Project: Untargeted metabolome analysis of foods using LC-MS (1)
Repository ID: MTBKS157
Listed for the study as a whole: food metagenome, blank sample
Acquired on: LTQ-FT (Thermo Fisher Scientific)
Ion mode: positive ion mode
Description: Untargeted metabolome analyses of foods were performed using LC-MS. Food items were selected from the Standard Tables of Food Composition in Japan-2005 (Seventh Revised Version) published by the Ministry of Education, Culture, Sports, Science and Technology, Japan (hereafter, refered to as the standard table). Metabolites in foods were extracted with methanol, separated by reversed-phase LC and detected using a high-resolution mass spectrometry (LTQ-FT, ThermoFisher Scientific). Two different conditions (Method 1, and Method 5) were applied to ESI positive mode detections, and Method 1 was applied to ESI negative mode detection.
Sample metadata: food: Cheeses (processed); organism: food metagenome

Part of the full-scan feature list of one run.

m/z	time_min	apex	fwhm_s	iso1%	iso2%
350.860	26.09	9.3e4	16	-	-
493.227	26.09	8.1e4	28	-	-
616.282	26.09	6.5e4	15	-	-
577.270	26.09	6.5e4	18	-	-
1124.107	26.09	3.8e4	16	-	-
618.275	26.16	1.0e5	22	-	-
848.418	26.16	5.7e4	18	-	-
392.180	26.22	6.6e5	30	24	-
743.336	26.22	8.2e4	92	42	-
453.196	26.22	4.4e4	18	-	-
583.307	26.28	1.7e5	33	-	-
579.312	26.28	1.0e5	37	-	-
484.738	26.28	7.6e4	13	-	-
562.069	26.28	7.2e4	46	-	-
481.132	26.28	4.2e4	43	-	-
615.791	26.28	3.2e4	47	-	-
519.581	26.28	2.9e4	22	-	-
376.192	26.28	2.9e4	21	-	-
521.223	26.32	3.0e5	21	29	-
331.164	26.32	2.7e5	29	19	-
641.375	26.32	2.4e5	41	39	-
968.464	26.32	1.2e5	14	-	-
685.278	26.32	9.6e4	22	-	-
562.950	26.32	7.4e4	43	-	-
612.644	26.32	7.2e4	51	-	-
770.439	26.32	6.7e4	29	-	-
967.405	26.32	6.1e4	34	-	-
516.971	26.32	6.0e4	58	-	-
714.230	26.32	5.6e4	22	-	-
763.351	26.32	3.0e4	30	-	-
504.229	26.38	1.3e6	29	23	5
207.112	26.38	3.7e5	37	13	-
888.489	26.38	2.8e5	18	49	-
669.308	26.38	2.1e5	22	-	-
964.824	26.38	8.0e4	55	-	-
712.352	26.38	7.9e4	18	-	-
962.232	26.38	7.7e4	38	-	-
560.319	26.38	6.0e4	84	-	-
748.640	26.38	6.0e4	33	-	-
526.210	26.38	5.2e4	18	-	-
962.428	26.44	2.5e5	26	59	-
444.749	26.44	1.6e5	18	67	-
860.434	26.44	1.0e5	22	-	-
556.361	26.44	7.1e4	54	31	-
550.162	26.44	6.2e4	16	-	-
517.716	26.44	5.9e4	67	-	-
561.193	26.44	5.9e4	46	-	-
677.018	26.44	5.6e4	32	-	-
563.832	26.44	5.1e4	20	-	-
613.687	26.44	4.8e4	50	-	-
610.563	26.44	4.5e4	62	-	-
713.416	26.52	5.3e5	29	37	9
414.234	26.52	1.5e5	118	-	-
546.244	26.52	7.4e4	27	-	-
599.294	26.52	5.6e4	19	-	-
296.836	26.52	5.5e4	19	-	-
747.082	26.52	5.2e4	59	-	-
664.312	26.52	5.1e4	75	-	-
515.245	26.58	3.8e5	28	26	-
835.331	26.58	3.8e5	24	37	-
806.474	26.58	1.7e5	20	53	-
731.390	26.58	1.4e5	50	38	-
486.255	26.58	7.0e4	24	-	-
414.285	26.58	2.1e4	58	-	-
450.270	26.65	1.0e6	24	29	5
525.290	26.65	1.3e5	20	43	-
225.639	26.71	2.1e5	24	20	-
249.126	26.71	1.8e5	47	-	-
719.225	26.78	4.6e5	25	33	-
570.230	26.78	8.5e4	129	-	-
679.349	26.85	2.1e5	22	34	-
340.179	26.93	1.1e5	22	-	-
577.300	26.93	9.6e4	35	-	-
669.317	26.93	3.9e4	64	-	-
535.758	26.93	3.0e4	17	-	-
828.397	27.00	2.6e5	22	40	-
414.703	27.00	1.8e5	22	39	-
328.138	27.00	1.2e5	63	-	-
561.322	27.00	5.9e4	22	-	-
289.154	27.00	4.1e4	17	-	-
449.244	27.00	3.5e4	103	-	-
531.276	27.00	2.1e4	67	-	-
703.306	27.07	1.4e5	22	33	-
582.323	27.07	4.1e4	17	-	-
273.647	27.14	2.1e5	22	27	-
546.287	27.14	1.3e5	30	23	-
233.149	27.14	3.1e4	34	-	-
458.242	27.21	6.4e5	17	46	-
719.416	27.21	2.3e5	21	37	-
915.475	27.21	1.7e5	21	50	-
448.239	27.21	1.5e5	128	-	-
472.238	27.21	3.9e4	30	-	-
578.339	27.29	2.3e5	25	27	-
741.401	27.29	6.6e4	25	-	-
606.315	27.29	4.5e4	25	-	-
624.270	27.29	2.5e4	60	-	-
535.271	27.29	2.2e4	25	-	-
219.134	27.36	1.1e6	38	11	-
451.230	27.36	9.6e4	21	-	-
226.118	27.36	5.5e4	25	-	-
